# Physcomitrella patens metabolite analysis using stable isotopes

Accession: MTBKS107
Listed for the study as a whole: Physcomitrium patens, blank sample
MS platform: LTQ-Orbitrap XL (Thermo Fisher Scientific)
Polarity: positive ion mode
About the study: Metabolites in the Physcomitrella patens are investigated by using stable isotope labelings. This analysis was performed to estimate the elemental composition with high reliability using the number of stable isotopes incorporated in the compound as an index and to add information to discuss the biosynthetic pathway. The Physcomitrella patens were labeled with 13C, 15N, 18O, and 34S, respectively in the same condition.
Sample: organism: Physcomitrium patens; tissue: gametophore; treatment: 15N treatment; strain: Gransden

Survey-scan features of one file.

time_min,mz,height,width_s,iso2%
16.41,344.227,3.6e5,7,-
16.41,358.207,3.0e5,9,-
16.41,364.697,2.6e5,7,-
16.41,182.127,2.4e5,9,-
16.41,182.152,1.7e5,9,-
16.41,182.121,1.4e5,9,-
16.43,283.107,1.1e6,19,-
16.43,182.143,5.8e5,11,-
16.43,364.188,3.2e5,8,-
16.43,182.642,3.1e5,8,-
16.43,182.130,1.6e5,14,-
16.43,715.405,1.4e5,12,-
16.43,363.280,1.4e5,12,-
16.46,163.133,2.8e5,14,-
16.46,727.369,1.5e5,8,-
16.48,729.385,2.6e5,17,-
16.54,335.134,5.5e5,19,-
16.56,481.153,5.2e5,18,-
16.56,370.171,3.6e5,16,-
16.56,480.156,2.0e5,9,-
16.56,133.086,1.7e5,20,-
16.59,519.200,8.8e5,7,-
16.59,365.108,2.8e5,17,-
16.59,382.135,2.2e5,17,-
16.59,518.203,2.0e5,7,-
16.59,474.173,1.8e5,9,-
16.62,218.155,8.8e5,7,-
16.62,217.657,2.7e5,7,-
16.62,217.158,2.6e5,7,-
16.62,514.214,2.3e5,9,-
16.62,216.659,1.9e5,7,-
16.62,216.161,1.6e5,7,-
16.65,249.061,3.5e5,16,-
16.65,378.140,3.3e5,19,-
16.65,119.070,3.0e5,16,-
16.65,317.123,2.5e5,16,-
16.65,380.134,2.2e5,13,-
16.68,238.165,2.2e5,10,-
16.68,419.077,1.9e5,13,-
16.68,513.177,1.6e5,13,-
